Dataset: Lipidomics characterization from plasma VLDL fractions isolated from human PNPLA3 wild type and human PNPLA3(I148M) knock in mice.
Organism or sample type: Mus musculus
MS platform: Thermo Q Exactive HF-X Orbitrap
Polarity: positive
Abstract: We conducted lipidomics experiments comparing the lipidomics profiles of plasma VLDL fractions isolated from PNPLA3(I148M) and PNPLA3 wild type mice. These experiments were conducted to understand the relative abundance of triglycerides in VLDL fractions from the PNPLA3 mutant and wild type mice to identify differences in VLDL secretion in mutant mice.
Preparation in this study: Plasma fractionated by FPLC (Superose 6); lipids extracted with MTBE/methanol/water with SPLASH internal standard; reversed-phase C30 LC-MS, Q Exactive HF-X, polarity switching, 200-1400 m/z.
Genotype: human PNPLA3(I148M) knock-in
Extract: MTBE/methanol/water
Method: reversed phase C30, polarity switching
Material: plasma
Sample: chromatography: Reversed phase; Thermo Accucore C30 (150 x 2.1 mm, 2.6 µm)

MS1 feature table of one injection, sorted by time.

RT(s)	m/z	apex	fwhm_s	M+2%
18	201.008	2.7e5	4	-
18	256.087	2.2e5	4	-
56	355.934	2.7e5	41	-
60	314.779	2.2e5	4	-
60	256.821	1.9e5	4	-
60	372.738	1.8e5	4	-
60	430.697	1.5e5	5	-
60	254.824	1.5e5	4	-
60	432.694	1.4e5	5	-
60	374.735	1.4e5	4	-
60	488.656	1.3e5	4	-
60	619.439	1.2e5	6	-
60	782.443	1.2e5	4	-
60	312.782	1.1e5	4	-
60	316.776	1.0e5	5	-
60	780.447	8.7e4	4	-
60	459.329	8.5e4	6	-
61	385.292	2.5e5	6	-
61	487.361	2.3e5	7	-
61	272.970	2.3e5	6	-
61	206.894	2.3e5	4	-
61	429.319	2.2e5	7	-
61	415.303	2.0e5	14	-
61	218.920	1.9e5	6	-
61	241.084	1.8e5	4	-
61	457.350	1.6e5	6	-
61	490.653	1.4e5	4	-
61	289.126	1.4e5	5	-
61	413.324	1.4e5	7	-
61	208.891	1.3e5	4	-
61	240.152	1.3e5	14	-
61	473.345	1.3e5	9	-
61	316.212	1.2e5	5	-
61	531.387	1.2e5	6	-
61	412.209	1.2e5	14	-
61	244.133	1.2e5	4	-
61	349.183	1.1e5	11	-
61	212.118	1.1e5	5	-
61	324.808	1.0e5	5	-
61	575.413	1.0e5	14	-
